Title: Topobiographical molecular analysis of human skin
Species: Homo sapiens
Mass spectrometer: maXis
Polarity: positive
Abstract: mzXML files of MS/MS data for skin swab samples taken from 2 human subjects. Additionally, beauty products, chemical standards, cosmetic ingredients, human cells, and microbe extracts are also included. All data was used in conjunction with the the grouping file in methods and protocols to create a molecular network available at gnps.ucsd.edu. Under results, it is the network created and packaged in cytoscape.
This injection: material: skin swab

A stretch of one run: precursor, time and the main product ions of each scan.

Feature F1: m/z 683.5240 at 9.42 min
Top [50-100%]: 309.2777 | High [20-50%]: 255.2353 310.2834 524.8692 | Mid [5-20%]: 94.0700 133.0859 153.1283 221.1474 227.2045 247.2373 248.2396 256.2311 265.2548 281.2419 283.2633 294.9380 311.2873 325.2776 525.3742 525.8784 527.8449 602.9193 604.3212 666.4807 675.0040 675.5112 676.8165 677.4768

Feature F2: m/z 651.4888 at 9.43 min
Top [50-100%]: 651.4816 | Mid [5-20%]: 171.1400 283.1723 309.2786 310.2797 311.2974 312.2911 602.3824 648.5406 | Low [0-5%]: 133.0871 166.0912 227.2022 242.2896 265.1676 284.2707 285.2739 296.2266 301.2470 313.2994 317.8820 317.9175 402.7640 409.2819 441.2641 461.3033 490.5768 507.3813 592.6870

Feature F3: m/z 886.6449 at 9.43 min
Top [50-100%]: 309.2759 603.3644 882.6749 883.6883 | High [20-50%]: 133.0863 171.1407 199.1719 200.1739 227.1982 247.1070 256.2311 282.2530 310.2801 341.0389 369.2192 487.3105 603.4271 664.4548 713.4680 714.4601 714.4959 755.1372 799.5552 816.5963 883.6051 884.6938 | Mid [5-20%]: 311.2901 815.5865

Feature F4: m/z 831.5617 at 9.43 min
Top [50-100%]: 831.5598 | High [20-50%]: 199.1690 309.2779 | Mid [5-20%]: 122.9587 183.9956 227.1977 311.2944 317.2266 319.0991 327.2072 439.6619 455.3340 710.9810 771.5629 819.6122 821.8981 827.9624 829.9601 | Low [0-5%]: 133.0886 159.1148 495.3088 617.9203 625.5099 679.9389 690.8536 735.5757 778.1689 829.6451

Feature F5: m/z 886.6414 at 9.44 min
Top [50-100%]: 886.6285 | High [20-50%]: 603.3738 | Mid [5-20%]: 115.0756 227.1975 309.2711 604.3677 629.4541 703.4414 713.4783 727.5324 729.5165 815.5684 833.2624 882.6818 883.6832 | Low [0-5%]: 180.9795 199.1658 200.1734 311.2838 684.5294 751.5465 755.3775 797.3865 798.5294 849.5598 856.7199 884.2922

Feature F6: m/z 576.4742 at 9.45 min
Top [50-100%]: 227.2004 283.2629 | High [20-50%]: 171.1382 | Mid [5-20%]: 137.1349 172.1411 185.9343 199.1697 247.2257 255.2358 283.1354 284.2675 294.9448 309.2886 377.2736 426.4887 559.4530 560.4624 | Low [0-5%]: 173.1429 228.1992 574.4009

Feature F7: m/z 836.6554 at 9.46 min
Top [50-100%]: 199.1694 309.2792 836.6467 | Mid [5-20%]: 133.0837 200.1717 227.1999 255.2303 283.2649 310.2819 311.2937 819.6198 820.6238 821.6419 833.5726 | Low [0-5%]: 109.0985 195.1217 221.1470 283.1762 312.2965 327.1999 361.2668 409.3369 559.3432 771.5624 779.8423 832.5754 834.5532 834.8981

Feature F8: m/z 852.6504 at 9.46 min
Top [50-100%]: 171.1385 227.1999 852.6401 | High [20-50%]: 255.2327 | Mid [5-20%]: 143.1075 167.1480 172.1404 199.1700 228.2037 229.2107 311.2989 835.6215 850.6009 | Low [0-5%]: 109.1027 127.1093 200.1750 239.1479 283.2615 312.2990 515.3916 639.3550 713.4722 771.5651 772.5758 837.6398 838.6328 849.5998 850.9001

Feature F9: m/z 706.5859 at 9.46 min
Top [50-100%]: 227.2003 255.2320 706.5854 | Mid [5-20%]: 151.0942 195.1206 196.1283 199.1696 228.2007 239.1504 256.2340 283.1739 283.2621 309.2828 310.2808 499.3636 599.4938 661.5281 | Low [0-5%]: 85.0677 95.0871 109.0996 133.0845 223.2481 233.1617 459.8234 470.3536 546.8713 555.4679 595.3383

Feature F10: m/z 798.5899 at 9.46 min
Top [50-100%]: 794.6359 795.6375 | High [20-50%]: 255.2294 728.5411 796.6449 | Mid [5-20%]: 109.0980 135.0870 145.0862 151.1128 199.1681 227.2006 237.2229 256.2339 265.9682 284.2711 309.2797 311.2975 319.2628 325.8148 354.0183 515.3174 615.4033 625.4289 626.4375 689.7889 727.5385 741.8773 777.6077

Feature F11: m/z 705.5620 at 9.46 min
Top [50-100%]: 227.2006 255.2323 | High [20-50%]: 195.1247 228.2049 | Mid [5-20%]: 95.0716 151.0957 177.1145 199.1686 229.2017 239.1472 256.2334 267.1790 283.1790 283.2625 289.2052 309.2779 310.2779 372.1172 373.2958 389.2873 417.3188 502.8560 503.3661 511.4549 543.3841 547.8912 661.5241 702.4995

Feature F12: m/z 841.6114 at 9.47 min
Top [50-100%]: 841.6009 | Mid [5-20%]: 199.1700 837.6459 838.6570 839.6619 | Low [0-5%]: 99.0444 107.0853 193.2047 200.1735 201.1756 227.1994 239.1503 255.2317 283.2598 309.2808 310.2842 311.2914 444.8220 559.3415 588.3786 669.4605 670.4691 771.5656 780.1405 819.1263 820.6171 821.6282 836.1764

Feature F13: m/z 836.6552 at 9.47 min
Top [50-100%]: 199.1700 309.2791 836.6455 | High [20-50%]: 310.2819 311.2912 819.6199 | Mid [5-20%]: 121.0995 171.1355 195.1244 200.1729 227.2010 239.1532 312.2951 815.4773 820.6226 833.5614 833.5810 834.9112 | Low [0-5%]: 133.0864 163.1529 179.1844 255.2382 283.1691 303.2731 669.4453 684.5121 821.6385 834.5803

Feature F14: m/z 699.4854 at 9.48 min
Top [50-100%]: 699.4824 | Mid [5-20%]: 97.1278 150.1345 231.1927 284.1841 309.2789 396.1449 590.4058 591.9285 696.9562 697.1557

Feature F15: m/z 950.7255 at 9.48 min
Top [50-100%]: 227.2019 950.7133 | High [20-50%]: 933.6899 | Mid [5-20%]: 95.0862 107.0853 146.9144 147.0542 159.1126 174.1399 177.1119 177.1569 183.1313 184.1416 195.0607 195.1357 225.1803 228.2063 246.1988 265.0807 293.2304 307.2651 308.2692 355.2728 695.5504 727.5697 756.5161 934.6906 947.6636

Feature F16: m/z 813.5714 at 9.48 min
Top [50-100%]: 813.5696 | High [20-50%]: 227.2015 255.2324 810.6329 811.6318 | Mid [5-20%]: 171.1384 172.1418 173.1411 199.1682 228.2051 256.2345 283.2636 311.2940 312.2949 613.3928 669.4561 763.5098 809.6196 | Low [0-5%]: 133.0877 200.1734 257.2383 313.3011 395.3897 587.3832 727.5382 761.5198 793.6038 794.6149

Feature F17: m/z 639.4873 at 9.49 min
Top [50-100%]: 639.4808 | Low [0-5%]: 227.1997 228.2097 309.8689 318.2365 327.2859 411.2623 439.3033 631.4308 637.4174

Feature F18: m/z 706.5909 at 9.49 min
Top [50-100%]: 706.5853 | High [20-50%]: 227.2009 255.2317 | Mid [5-20%]: 228.2057 256.2356 309.2789 311.2917 662.5301 | Low [0-5%]: 139.9195 157.1173 173.1493 268.9624 311.3265 312.2957 356.2845 361.2553 481.8546 502.8592 503.8628 504.3672 505.3511 524.8897 525.2656 527.8706 546.8671 549.8654 661.5280 704.4805

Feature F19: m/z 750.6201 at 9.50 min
Top [50-100%]: 199.1685 309.2783 750.6102 | High [20-50%]: 255.2318 748.5920 | Mid [5-20%]: 172.1409 200.1729 227.1996 228.2014 256.2391 283.2661 310.2816 311.2940 312.2980 569.3888 705.5456 731.5662 732.5643 748.8354 | Low [0-5%]: 265.2485 361.2488 410.3362 427.3493 471.2910 538.4647 568.8943 625.5084 746.5160

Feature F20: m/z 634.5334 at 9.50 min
Top [50-100%]: 227.2004 255.2310 | Mid [5-20%]: 199.1723 228.2028 256.2378 283.2616 301.2424 329.2718 373.2922 511.4319 599.4946 617.5015 632.5239 | Low [0-5%]: 173.1388 207.0140 257.2351 284.2654 285.2469 309.2826 311.2925 359.2327 363.2267 389.2929 447.7064 555.4435 591.3130 600.4911 632.6754

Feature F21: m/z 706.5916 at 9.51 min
Top [50-100%]: 706.5819 | High [20-50%]: 227.2008 255.2315 | Mid [5-20%]: 199.1696 283.2636 309.2772 527.3451 | Low [0-5%]: 121.0983 228.2035 239.1569 254.7403 256.2350 263.2444 265.2496 284.2649 301.2347 310.2847 311.3036 329.2608 345.2620 525.3693 555.4483 556.4736 639.4697 661.5252 662.5323 704.4706 704.5638

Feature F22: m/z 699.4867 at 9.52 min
Top [50-100%]: 699.4815 | Mid [5-20%]: 261.2579 284.2669 305.1688 309.2752 311.2980 | Low [0-5%]: 133.0862 173.1543 255.2355 283.2856 310.2851 337.3000 591.4041 596.4285 597.3514 687.5121 695.9985 696.5861 696.9667 697.9514

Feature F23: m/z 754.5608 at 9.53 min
Top [50-100%]: 754.5527 | Mid [5-20%]: 309.2791 471.2902 581.4077 751.6086 | Low [0-5%]: 133.0880 135.1192 177.1063 201.1803 227.1976 267.2599 283.2651 310.2806 311.2952 373.2451 395.4084 427.2670 489.2918 582.4001 740.6097 741.4973 741.6760 742.1395 748.8402 750.6085 750.8177 752.6213 752.8507

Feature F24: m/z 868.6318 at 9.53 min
Top [50-100%]: 868.6189 | Mid [5-20%]: 227.2000 309.2742 587.3762 667.4415 864.6630 | Low [0-5%]: 152.1556 176.1709 228.2040 229.2044 231.1862 239.1432 241.2318 283.2626 284.2563 307.2559 560.3768 588.3834 589.3788 659.4030 733.5443 741.9305 818.5615 819.2328 852.5469 865.6798 865.8706 866.6756

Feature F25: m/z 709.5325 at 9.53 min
Top [50-100%]: 709.5222 | High [20-50%]: 706.5811 | Mid [5-20%]: 227.2004 255.2321 309.2777 707.5839 | Low [0-5%]: 107.0810 123.1197 133.0909 199.1017 283.2548 284.2640 301.2352 307.0999 311.2891 327.0824 327.2848 337.2276 367.1515 369.7924 378.8663 439.2140 524.8671 525.8831 528.6613 657.9928 675.7100 691.6743

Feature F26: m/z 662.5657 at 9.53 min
Top [50-100%]: 662.5608 | High [20-50%]: 227.2017 255.2327 | Mid [5-20%]: 133.0886 151.0955 171.1382 193.2016 199.1691 228.2035 239.1544 253.8625 256.2263 278.2524 301.2328 309.2721 311.3012 314.8903 317.2726 323.2607 338.1044 390.2818 403.8101 483.3380 494.8885 617.5116 618.5170 620.8991 660.5452

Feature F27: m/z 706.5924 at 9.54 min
Top [50-100%]: 199.1698 309.2778 | High [20-50%]: 255.2296 311.2910 | Mid [5-20%]: 99.0474 107.9654 171.1380 173.1388 200.1711 227.2018 256.2362 266.2695 281.2450 283.2644 310.2801 317.2356 328.2988 405.2987 524.8683 525.3856 527.3593 581.4675 583.9155 661.5256 687.5383 688.5543 691.5279 704.5702

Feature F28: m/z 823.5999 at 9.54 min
Top [50-100%]: 823.5896 | Mid [5-20%]: 227.2013 309.2742 311.2970 543.3554 819.6392 820.6495 | Low [0-5%]: 135.1146 157.0949 196.1336 228.2053 229.2073 307.2615 308.2606 312.3011 402.0780 460.6545 615.3796 623.4161 624.4086 749.4497 799.5046 802.6127 803.6148 820.9089 821.6423 821.8314 821.8934

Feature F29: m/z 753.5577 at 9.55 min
Top [50-100%]: 753.5494 | Mid [5-20%]: 309.2744 | Low [0-5%]: 135.0847 145.9663 195.1148 199.1711 200.1688 201.1776 227.2058 233.1615 239.1497 243.1757 273.1367 310.2840 310.3314 317.1560 371.7796 471.2903 555.3762 581.3986 608.7186 683.5022 741.1731 743.1500 749.5884 750.6160 751.1711 751.6064

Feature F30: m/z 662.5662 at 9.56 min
Top [50-100%]: 662.5586 | High [20-50%]: 227.2001 255.2296 | Mid [5-20%]: 107.0852 169.9932 171.1375 199.1652 228.1974 256.2408 283.2678 284.2642 301.2342 309.2805 339.2975 373.2915 373.8410 406.4034 459.8359 480.8414 481.2643 483.3143 507.4040 622.4611 658.5340 659.3199

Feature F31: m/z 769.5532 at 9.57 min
Top [50-100%]: 769.5431 | Mid [5-20%]: 227.2010 228.2022 766.6000 | Low [0-5%]: 133.0865 171.1383 172.1418 255.2336 256.2381 283.2556 307.2640 309.2771 311.2895 395.3905 396.3915 397.3855 425.3173 569.3608 625.4286 626.4233 691.2194 749.5751 751.5962 752.6016 753.6205 757.5746 765.5992 767.6016

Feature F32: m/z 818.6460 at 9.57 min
Top [50-100%]: 227.2005 818.6339 | High [20-50%]: 307.2635 | Mid [5-20%]: 228.2040 308.2669 801.6070 802.6104 816.5838 | Low [0-5%]: 815.5782

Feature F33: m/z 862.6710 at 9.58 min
Top [50-100%]: 227.2006 862.6646 | High [20-50%]: 307.2632 | Mid [5-20%]: 227.2371 228.2038 255.2316 308.2676 309.2740 311.2985 845.6339 846.6312 859.6115 860.6151 860.6760 | Low [0-5%]: 95.0831 163.1145 173.1310 191.1758 233.1492 251.1613 263.2319 283.2639 325.2726 327.2010 363.2968 513.3818 733.1458 807.8630

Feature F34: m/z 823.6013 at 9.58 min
Top [50-100%]: 823.5898 | Mid [5-20%]: 227.1992 228.2030 819.6324 | Low [0-5%]: 133.0841 147.1140 253.2068 255.2295 283.2756 307.2637 308.2657 309.2721 310.2750 364.2974 395.3170 543.3486 544.3565 562.3460 623.4132 624.4183 629.3853 657.4208 715.5516 802.6100 803.6037 820.6362 821.6351 821.8799

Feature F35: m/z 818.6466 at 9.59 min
Top [50-100%]: 227.2006 307.2628 | Mid [5-20%]: 228.2039 308.2649 801.6083 802.6078 815.5751 | Low [0-5%]: 183.1765 623.4034

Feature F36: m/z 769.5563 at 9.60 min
Top [50-100%]: 227.2008 | High [20-50%]: 228.2073 255.2290 307.2633 395.3871 757.5813 766.5981 | Mid [5-20%]: 111.0799 133.0907 171.1396 199.1674 200.1689 277.9271 311.2944 469.3504 569.3630 571.3760 613.4287 615.8998 625.4295 653.4477 660.4165 720.8104 730.9017 751.5920 752.5933 765.6139 767.6062

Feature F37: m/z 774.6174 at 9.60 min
Top [50-100%]: 227.2004 307.2640 774.6069 | Mid [5-20%]: 228.2025 308.2644 309.2798 757.5821 758.5844 771.5532 772.5667 | Low [0-5%]: 95.0836 109.1003 239.1497 311.2969 389.2875 390.2903 425.3260 607.5060 770.5431

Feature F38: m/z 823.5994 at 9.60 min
Top [50-100%]: 823.5895 | Mid [5-20%]: 227.1992 255.2324 820.6312 | Low [0-5%]: 162.1332 228.2014 241.2151 256.2357 270.7161 283.2609 307.2646 308.2657 309.2756 378.0422 515.0451 517.3372 543.3509 544.3403 570.2606 623.4283 733.5114 802.6125 803.6164 808.6197 819.6299 821.5483 821.6788 821.9203

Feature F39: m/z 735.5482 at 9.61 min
Top [50-100%]: 227.2003 735.5375 | Mid [5-20%]: 133.0849 228.2009 247.2443 307.2665 309.2791 310.2766 311.2952 732.6111 | Low [0-5%]: 119.0875 183.1712 229.2054 233.1764 239.1463 271.2233 278.2224 283.2681 378.4405 385.1844 455.2997 535.3422 718.7679 720.8378 721.1395 727.1445 732.5117 733.6062

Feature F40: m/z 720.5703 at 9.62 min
Top [50-100%]: 171.1378 227.2005 720.5625 | High [20-50%]: 228.2048 255.2304 | Mid [5-20%]: 105.0314 135.0892 143.1123 172.1406 199.1699 267.2664 269.1158 283.2626 299.2661 304.7284 415.3051 427.3482 471.3743 472.4077 487.3609 515.4110 581.4056 690.4879 705.5583 707.4865 717.5356 717.8147 719.0244

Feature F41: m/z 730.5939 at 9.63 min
Top [50-100%]: 227.2016 307.2635 727.5251 | High [20-50%]: 283.2646 308.2647 311.2918 713.5586 726.5167 728.5314 | Mid [5-20%]: 95.0858 195.1178 224.8519 228.2044 239.1496 283.1788 301.2407 307.8041 309.2812 310.2856 312.3024 327.1993 345.2611 361.1912 371.2345 469.3489 607.4909 714.5515 727.5954

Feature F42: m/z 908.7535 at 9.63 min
Top [50-100%]: 327.2036 631.4413 | High [20-50%]: 133.0861 283.2644 309.2784 328.2023 | Mid [5-20%]: 97.1080 115.0714 125.0967 134.0870 177.0481 177.1052 227.2019 255.2357 307.2707 310.2929 373.9253 472.7577 499.4101 766.1145 772.6438 824.0655 864.0388 873.7017 891.7227 895.6869 905.6466 905.6945

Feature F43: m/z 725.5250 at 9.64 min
Top [50-100%]: 725.5209 | High [20-50%]: 227.2002 | Mid [5-20%]: 171.1384 172.1409 177.0877 199.1685 228.1984 255.2319 284.2707 307.2643 309.2739 312.2941 395.3937 525.3446 568.8897 581.4114 694.4797 706.5525 708.5832 713.5649 715.0314 722.5723 | Low [0-5%]: 310.2821 311.2879 425.3246 551.3816 557.4907 705.5527

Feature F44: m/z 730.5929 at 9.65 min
Top [50-100%]: 227.2011 307.2625 | High [20-50%]: 228.2032 727.5311 | Mid [5-20%]: 109.1012 239.1481 308.2701 309.2757 311.2943 425.3220 607.4984 608.4962 680.4573 713.5555 714.5580 715.5508 726.5183 728.5375 | Low [0-5%]: 133.0867 136.1194 177.1086 195.1259 207.0083 285.1932 299.2626 441.3685 526.8297 705.1456

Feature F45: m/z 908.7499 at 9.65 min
Top [50-100%]: 908.7419 | High [20-50%]: 327.2025 328.2035 631.4476 | Mid [5-20%]: 133.0841 143.1052 145.0668 150.1391 177.1098 196.1280 227.2007 247.2445 255.2296 283.2538 433.3233 548.9008 613.4228 632.4440 873.7141 892.7002 904.6304 905.6722 906.7836

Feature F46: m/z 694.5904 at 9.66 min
Top [50-100%]: 227.2006 694.5820 | High [20-50%]: 691.5100 692.5179 | Mid [5-20%]: 228.2015 283.2676 606.5174 627.4931 | Low [0-5%]: 117.0913 123.1175 149.0958 219.1261 229.2048 266.2501 271.2235 279.2649 284.2740 308.2682 309.2740 345.2891 359.2818 360.8663 577.0418 605.5079 628.4894 679.5087 681.5302 691.4182

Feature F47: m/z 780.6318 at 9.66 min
Top [50-100%]: 227.2006 255.2322 | High [20-50%]: 256.2349 | Mid [5-20%]: 195.1234 196.1264 228.2038 283.2598 481.3506 499.3613 763.5833 | Low [0-5%]: 213.1820 214.1544 229.2061 241.2136 309.2771 482.3460 499.6900 500.3413 778.5350

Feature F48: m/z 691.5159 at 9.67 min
Top [50-100%]: 227.2010 | High [20-50%]: 691.5109 | Mid [5-20%]: 228.2023 309.2744 311.2999 605.5063 627.4944 | Low [0-5%]: 199.1775 229.1973 285.1496 303.1686 312.3040 327.1866 346.2295 429.2812 450.2763 677.8254 688.1285 689.9419

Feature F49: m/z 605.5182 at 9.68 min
Top [50-100%]: 605.5125 | Mid [5-20%]: 116.0802 227.1957 603.5001 | Low [0-5%]: 124.1211 187.1536 221.0846 243.9513 272.9190 283.2618 304.9715 326.9674 591.3713 603.3851

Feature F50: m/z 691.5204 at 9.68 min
Top [50-100%]: 227.2005 691.5106 | Mid [5-20%]: 109.0984 199.2056 221.1319 227.1263 228.2016 239.1496 284.2607 309.2744 310.2812 311.2951 345.2384 426.4519 488.2986 534.3633 587.1870 599.3367 605.5163 627.4938 628.4921 689.0156 | Low [0-5%]: 255.2362 671.5367 687.5085 689.4596

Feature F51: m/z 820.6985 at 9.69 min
Top [50-100%]: 239.1496 820.6897 | High [20-50%]: 240.1521 543.3840 | Mid [5-20%]: 133.0871 227.1973 241.1560 283.2600 565.5089 803.6592 804.6548 | Low [0-5%]: 123.0470 284.2654 309.2777 310.2955 415.8444 521.4112 522.4035 786.6455
